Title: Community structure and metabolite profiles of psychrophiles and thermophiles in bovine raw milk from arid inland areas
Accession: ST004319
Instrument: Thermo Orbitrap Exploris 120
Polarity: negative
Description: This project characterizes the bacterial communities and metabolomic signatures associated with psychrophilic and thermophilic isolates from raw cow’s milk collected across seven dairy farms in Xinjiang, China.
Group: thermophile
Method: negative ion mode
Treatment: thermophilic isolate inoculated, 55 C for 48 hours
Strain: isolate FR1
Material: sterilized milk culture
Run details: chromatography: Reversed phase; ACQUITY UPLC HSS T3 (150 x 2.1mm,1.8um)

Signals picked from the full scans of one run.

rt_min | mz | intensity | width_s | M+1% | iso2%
6.10 | 397.2030 | 2.3e5 | 9 | - | -
6.10 | 532.1328 | 4.2e4 | 5 | - | -
6.10 | 500.2794 | 3.8e4 | 4 | - | -
6.10 | 138.8904 | 3.3e4 | 3 | - | -
6.10 | 769.1153 | 3.2e4 | 4 | - | -
6.10 | 748.5729 | 3.2e4 | 5 | - | -
6.10 | 271.1207 | 3.0e4 | 4 | - | -
6.11 | 499.3303 | 9.3e4 | 2 | - | -
6.11 | 576.1871 | 7.9e4 | 36 | - | -
6.11 | 421.2458 | 7.1e4 | 3 | - | -
6.11 | 278.2214 | 4.7e4 | 8 | - | -
6.11 | 565.3976 | 4.2e4 | 5 | - | -
6.11 | 912.1637 | 4.0e4 | 2 | - | -
6.11 | 545.2908 | 3.6e4 | 1 | - | -
6.11 | 554.3387 | 3.3e4 | 15 | - | -
6.11 | 673.3976 | 3.2e4 | 4 | - | -
6.11 | 512.0993 | 2.9e4 | 5 | - | -
6.11 | 180.9897 | 2.8e4 | 2 | - | -
6.11 | 514.0724 | 1.3e5 | 6 | - | -
6.11 | 323.0220 | 8.2e4 | 32 | - | -
6.11 | 513.0767 | 7.0e4 | 7 | - | -
6.11 | 721.2096 | 6.9e4 | 2 | - | -
6.11 | 679.1545 | 6.6e4 | 2 | - | -
6.11 | 187.0617 | 5.2e4 | 3 | - | -
6.11 | 767.5450 | 3.6e4 | 9 | - | -
6.11 | 575.3035 | 2.8e4 | 3 | - | -
6.11 | 708.4920 | 2.8e4 | 2 | - | -
6.12 | 895.1724 | 1.4e5 | 2 | 35 | -
6.12 | 233.1553 | 4.8e4 | 3 | - | -
6.12 | 100.9613 | 4.7e4 | 36 | - | -
6.12 | 665.1040 | 4.1e4 | 20 | - | -
6.12 | 535.3075 | 3.8e4 | 4 | - | -
6.12 | 731.5449 | 3.4e4 | 3 | - | -
6.12 | 756.5941 | 2.9e4 | 6 | - | -
6.12 | 350.0408 | 2.8e4 | 2 | - | -
6.12 | 355.1956 | 5.3e4 | 3 | - | -
6.12 | 867.0730 | 5.1e4 | 3 | - | -
6.12 | 609.4254 | 3.7e4 | 4 | - | -
6.12 | 675.3937 | 3.3e4 | 3 | - | -
6.13 | 784.1389 | 7.0e4 | 3 | - | -
